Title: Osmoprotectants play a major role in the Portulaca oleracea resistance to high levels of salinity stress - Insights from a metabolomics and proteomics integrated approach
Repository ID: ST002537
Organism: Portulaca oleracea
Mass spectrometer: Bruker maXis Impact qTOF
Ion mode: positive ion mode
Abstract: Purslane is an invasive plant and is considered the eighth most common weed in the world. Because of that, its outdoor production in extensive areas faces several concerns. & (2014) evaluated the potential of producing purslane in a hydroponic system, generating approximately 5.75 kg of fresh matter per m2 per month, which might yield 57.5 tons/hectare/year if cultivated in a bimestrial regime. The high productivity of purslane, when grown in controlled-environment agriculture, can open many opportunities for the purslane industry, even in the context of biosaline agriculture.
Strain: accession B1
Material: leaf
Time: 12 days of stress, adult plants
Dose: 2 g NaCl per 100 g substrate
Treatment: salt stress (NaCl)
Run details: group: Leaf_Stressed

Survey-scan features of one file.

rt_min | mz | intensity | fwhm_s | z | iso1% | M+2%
0.08 | 315.2 | 6.3e3 | 2 | 1 | 21 | -
0.08 | 413.3 | 2.5e4 | 2 | - | - | -
0.08 | 368.4 | 1.3e4 | 2 | 1 | 35 | -
0.08 | 469.3 | 1.1e4 | 1 | 1 | 36 | -
0.08 | 771.9 | 1.1e4 | 3 | - | - | -
0.08 | 329.2 | 8.6e3 | 2 | 1 | 26 | -
0.08 | 550.6 | 8.1e3 | 2 | 1 | 46 | -
0.08 | 975.8 | 7.7e3 | 3 | - | - | -
0.08 | 441.3 | 7.1e3 | 2 | 1 | 36 | -
0.08 | 353.3 | 6.0e3 | 2 | - | - | -
0.08 | 271.2 | 4.7e3 | 2 | - | - | -
0.08 | 393.3 | 4.4e3 | 1 | - | - | -
0.08 | 217.1 | 4.3e3 | 2 | - | - | -
0.08 | 340.4 | 4.2e3 | 2 | - | - | -
0.08 | 690.2 | 3.9e3 | 2 | - | - | -
0.08 | 908.8 | 3.7e3 | 4 | - | - | -
0.08 | 178.1 | 3.3e3 | 3 | - | - | -
0.09 | 301.1 | 5.1e4 | 3 | 1 | 16 | 2
0.09 | 157.1 | 2.7e4 | 4 | 1 | 9 | -
0.09 | 199.1 | 1.7e4 | 4 | 1 | 13 | -
0.09 | 284.3 | 9.9e3 | 2 | 1 | 25 | -
0.09 | 360.3 | 6.8e3 | 2 | 1 | 22 | -
0.09 | 140.1 | 6.7e3 | 5 | - | - | -
0.09 | 522.6 | 6.0e3 | 2 | 1 | 51 | -
0.09 | 737.4 | 5.2e3 | 3 | - | - | -
0.09 | 941.8 | 4.3e3 | 3 | - | - | -
0.09 | 261.1 | 3.6e3 | 3 | - | - | -
0.09 | 91.0 | 1.1e5 | 3 | 1 | 2 | -
0.10 | 227.0 | 8.2e5 | 3 | 1 | 3 | 1
0.10 | 430.9 | 2.6e5 | 3 | 1 | 6 | 3
0.10 | 362.9 | 2.5e5 | 3 | 1 | 5 | 2
0.10 | 566.9 | 1.2e5 | 4 | 1 | 7 | 3
0.10 | 159.0 | 1.0e5 | 3 | 1 | 3 | -
0.10 | 702.9 | 1.0e5 | 4 | 1 | 11 | 5
0.10 | 498.9 | 9.2e4 | 4 | 1 | 9 | 4
0.10 | 770.9 | 9.0e4 | 3 | - | - | -
0.10 | 634.9 | 8.2e4 | 3 | 1 | 11 | 4
0.10 | 294.9 | 4.5e4 | 3 | 1 | 5 | -
0.10 | 974.8 | 4.5e4 | 3 | - | - | -
0.10 | 736.9 | 1.9e4 | 3 | 1 | 15 | 11
0.10 | 975.3 | 9.8e3 | 3 | 1 | 16 | -
0.10 | 805.3 | 9.3e3 | 3 | - | - | -
0.10 | 873.3 | 9.0e3 | 3 | 1 | 16 | -
0.10 | 929.5 | 6.6e3 | 3 | - | - | -
0.10 | 242.9 | 5.6e3 | 3 | - | - | -
0.10 | 668.9 | 4.6e3 | 3 | - | - | -
0.10 | 952.5 | 4.4e3 | 3 | 1 | 34 | -
0.10 | 929.8 | 3.7e3 | 3 | 1 | 41 | -
0.10 | 907.2 | 3.3e3 | 3 | 1 | 58 | -
0.10 | 838.8 | 8.5e4 | 4 | 1 | 13 | -
0.10 | 906.8 | 5.8e4 | 3 | 1 | 16 | -
0.10 | 872.8 | 3.1e4 | 3 | 1 | 15 | 8
0.10 | 804.8 | 2.9e4 | 3 | 1 | 15 | -
0.10 | 940.8 | 2.7e4 | 3 | - | - | -
0.10 | 907.3 | 1.0e4 | 3 | 1 | 19 | -
0.10 | 839.3 | 9.3e3 | 2 | - | - | -
0.10 | 997.5 | 8.9e3 | 3 | - | - | -
0.10 | 952.1 | 7.9e3 | 3 | - | - | -
0.10 | 771.4 | 7.7e3 | 3 | - | - | -
0.10 | 884.2 | 5.6e3 | 3 | - | - | -
0.10 | 975.1 | 4.6e3 | 3 | 1 | 35 | -
0.10 | 997.8 | 4.2e3 | 3 | - | - | -
0.10 | 772.8 | 4.0e3 | 4 | - | - | -
0.10 | 976.8 | 3.4e3 | 4 | - | - | -
0.11 | 941.3 | 9.7e3 | 3 | 1 | 17 | -
0.11 | 271.0 | 4.0e3 | 4 | - | - | -
0.22 | 121.1 | 5.9e3 | 37 | - | - | -
0.24 | 118.1 | 5.5e3 | 35 | - | - | -
0.33 | 224.1 | 6.7e3 | 37 | - | - | -
0.37 | 84.1 | 3.7e3 | 35 | - | - | -
0.70 | 142.0 | 3.7e3 | 4 | - | - | -
0.72 | 185.1 | 2.1e4 | 1 | - | - | -
0.73 | 189.1 | 4.2e4 | 4 | 1 | 11 | -
0.73 | 99.0 | 1.1e4 | 1 | - | - | -
0.73 | 98.0 | 7.8e3 | 3 | - | - | -
0.73 | 83.0 | 3.6e3 | 2 | - | - | -
0.74 | 241.0 | 2.6e4 | 1 | - | - | -
0.74 | 299.0 | 5.2e3 | 2 | - | - | -
0.74 | 204.1 | 3.7e3 | 2 | - | - | -
0.74 | 186.1 | 1.5e4 | 2 | - | - | -
0.75 | 205.1 | 4.1e4 | 2 | - | - | -
0.75 | 89.0 | 6.3e3 | 5 | - | - | -
0.75 | 259.0 | 1.0e5 | 2 | - | - | -
0.75 | 91.5 | 1.4e4 | 5 | - | - | -
0.75 | 190.1 | 1.4e4 | 2 | - | - | -
0.75 | 135.1 | 5.8e3 | 6 | - | - | -
0.75 | 209.1 | 5.4e3 | 5 | - | - | -
0.75 | 175.1 | 4.6e3 | 3 | - | - | -
0.75 | 106.0 | 4.3e3 | 5 | - | - | -
0.75 | 107.0 | 4.1e3 | 5 | - | - | -
0.75 | 335.0 | 3.3e3 | 4 | - | - | -
0.76 | 91.0 | 5.4e4 | 5 | - | - | -
0.76 | 183.0 | 1.6e4 | 4 | - | - | -
0.76 | 402.9 | 1.3e4 | 3 | 1 | 40 | -
0.76 | 100.6 | 1.1e4 | 5 | - | - | -
0.76 | 220.0 | 1.1e4 | 4 | - | - | -
0.76 | 108.6 | 9.9e3 | 5 | - | - | -
0.76 | 516.9 | 5.8e3 | 3 | - | - | -
0.76 | 159.0 | 4.1e3 | 3 | - | - | -
0.76 | 133.0 | 4.0e3 | 4 | - | - | -
0.76 | 82.0 | 3.7e3 | 4 | - | - | -
0.76 | 517.9 | 3.6e3 | 4 | - | - | -
0.76 | 102.6 | 3.6e3 | 6 | - | - | -
0.76 | 307.0 | 3.5e3 | 4 | - | - | -
0.76 | 187.1 | 1.5e5 | 4 | 1 | 22 | -
0.76 | 79.5 | 1.0e5 | 5 | - | - | -
0.76 | 185.1 | 9.6e4 | 4 | - | - | -
0.76 | 189.1 | 7.9e4 | 4 | 1 | 19 | 15
0.76 | 88.5 | 5.4e4 | 6 | - | - | -
0.76 | 205.1 | 4.6e4 | 3 | 1 | 24 | -
0.76 | 241.0 | 4.4e4 | 3 | - | - | -
0.76 | 260.0 | 3.9e4 | 4 | - | - | -
0.76 | 110.0 | 3.7e4 | 5 | 1 | 7 | 15
0.76 | 243.0 | 3.2e4 | 3 | 1 | 14 | -
0.76 | 262.0 | 3.2e4 | 4 | - | - | -
0.76 | 263.0 | 3.0e4 | 4 | 1 | 23 | -
0.76 | 80.0 | 2.9e4 | 6 | - | - | -
0.76 | 89.0 | 2.4e4 | 5 | - | - | -
0.76 | 640.9 | 2.3e4 | 3 | 1 | 64 | -
0.76 | 117.0 | 2.1e4 | 5 | - | - | -
0.76 | 638.9 | 1.8e4 | 3 | - | - | -
0.76 | 400.9 | 1.8e4 | 4 | - | - | -
0.76 | 80.5 | 1.8e4 | 5 | - | - | -
0.76 | 242.0 | 1.8e4 | 4 | - | - | -
0.76 | 99.0 | 1.7e4 | 4 | - | - | -
0.76 | 82.5 | 1.7e4 | 5 | - | - | -
0.76 | 301.1 | 1.1e4 | 4 | - | - | -
0.76 | 441.0 | 1.1e4 | 3 | - | - | -
0.76 | 245.0 | 1.0e4 | 4 | 1 | 22 | -
0.76 | 642.9 | 1.0e4 | 3 | 1 | 54 | 25
0.76 | 203.0 | 9.8e3 | 4 | - | - | -
0.76 | 410.9 | 9.0e3 | 3 | - | - | -
0.76 | 100.0 | 9.0e3 | 5 | - | - | -
0.76 | 524.9 | 8.6e3 | 4 | - | - | -
0.76 | 202.0 | 8.4e3 | 4 | - | - | -
0.76 | 526.9 | 8.1e3 | 3 | - | - | -
0.76 | 97.0 | 7.6e3 | 4 | - | - | -
0.76 | 443.0 | 7.3e3 | 4 | - | - | -
0.76 | 525.9 | 7.1e3 | 3 | - | - | -
0.76 | 305.0 | 7.1e3 | 4 | - | - | -
0.76 | 442.0 | 6.7e3 | 4 | - | - | -
0.76 | 412.9 | 6.4e3 | 3 | 1 | 42 | 25
0.76 | 289.0 | 5.9e3 | 4 | 1 | 33 | -
0.76 | 83.0 | 5.4e3 | 4 | - | - | -
0.76 | 582.9 | 5.3e3 | 3 | - | - | -
0.76 | 583.9 | 5.3e3 | 3 | - | - | -
0.76 | 429.9 | 5.2e3 | 4 | - | - | -
0.76 | 288.0 | 5.1e3 | 4 | - | - | -
0.76 | 315.0 | 5.1e3 | 4 | - | - | -
0.76 | 527.9 | 4.9e3 | 4 | - | - | -
0.76 | 184.0 | 4.8e3 | 4 | - | - | -
0.76 | 247.0 | 4.6e3 | 3 | - | - | -
0.76 | 373.0 | 4.6e3 | 2 | - | - | -
0.76 | 515.9 | 4.3e3 | 4 | - | - | -
0.76 | 84.0 | 3.9e3 | 5 | - | - | -
0.76 | 300.0 | 3.8e3 | 3 | - | - | -
0.76 | 447.9 | 3.6e3 | 4 | - | - | -
0.76 | 555.4 | 3.5e3 | 3 | - | - | -
0.76 | 75.5 | 3.4e3 | 4 | - | - | -
0.77 | 127.0 | 3.1e5 | 4 | 1 | 16 | 27
0.77 | 147.1 | 1.8e5 | 4 | 1 | 14 | 13
0.77 | 259.0 | 1.2e5 | 2 | - | - | -
0.77 | 261.0 | 1.0e5 | 4 | - | - | -
0.77 | 88.0 | 9.7e4 | 5 | - | - | -
0.77 | 163.0 | 6.9e4 | 5 | 1 | 16 | 17
0.77 | 87.0 | 4.8e4 | 5 | - | - | -
0.77 | 170.1 | 4.0e4 | 4 | 1 | 20 | 16
0.77 | 219.0 | 3.3e4 | 4 | - | - | -
0.77 | 201.0 | 3.1e4 | 3 | - | - | -
0.77 | 108.1 | 2.9e4 | 5 | - | - | -
0.77 | 203.1 | 2.0e4 | 4 | 1 | 22 | -
0.77 | 639.9 | 1.7e4 | 3 | - | - | -
0.77 | 401.9 | 1.2e4 | 3 | - | - | -
0.77 | 287.0 | 1.2e4 | 4 | - | - | -
0.77 | 131.0 | 1.2e4 | 5 | - | - | -
0.77 | 299.0 | 1.1e4 | 3 | - | - | -
0.77 | 221.0 | 9.6e3 | 4 | 1 | 22 | -
0.77 | 97.5 | 7.6e3 | 6 | - | - | -
0.77 | 428.9 | 7.5e3 | 4 | - | - | -
0.77 | 303.1 | 7.0e3 | 3 | - | - | -
0.77 | 430.9 | 5.8e3 | 4 | 1 | 43 | -
0.77 | 514.9 | 5.7e3 | 3 | - | - | -
0.77 | 109.1 | 5.4e3 | 6 | - | - | -
0.77 | 111.0 | 5.3e3 | 5 | - | - | -
0.77 | 81.0 | 5.1e3 | 6 | - | - | -
0.77 | 302.1 | 4.8e3 | 3 | - | - | -
0.77 | 583.4 | 4.5e3 | 4 | - | - | -
0.77 | 382.9 | 4.4e3 | 3 | - | - | -
0.77 | 411.9 | 4.4e3 | 4 | - | - | -
0.77 | 445.0 | 4.3e3 | 4 | - | - | -
0.77 | 584.4 | 4.2e3 | 3 | 1 | 44 | -
0.77 | 555.9 | 4.2e3 | 3 | 1 | 47 | -
0.77 | 270.9 | 4.1e3 | 4 | - | - | -
0.77 | 448.9 | 4.1e3 | 4 | - | - | -
0.77 | 444.0 | 3.6e3 | 4 | - | - | -
0.77 | 145.0 | 4.6e5 | 5 | 1 | 14 | 11
0.77 | 99.6 | 4.6e4 | 5 | - | - | -
0.77 | 165.1 | 4.6e4 | 5 | 1 | 16 | 17
0.77 | 105.0 | 3.1e4 | 5 | - | - | -
0.77 | 168.1 | 1.5e4 | 5 | - | - | -
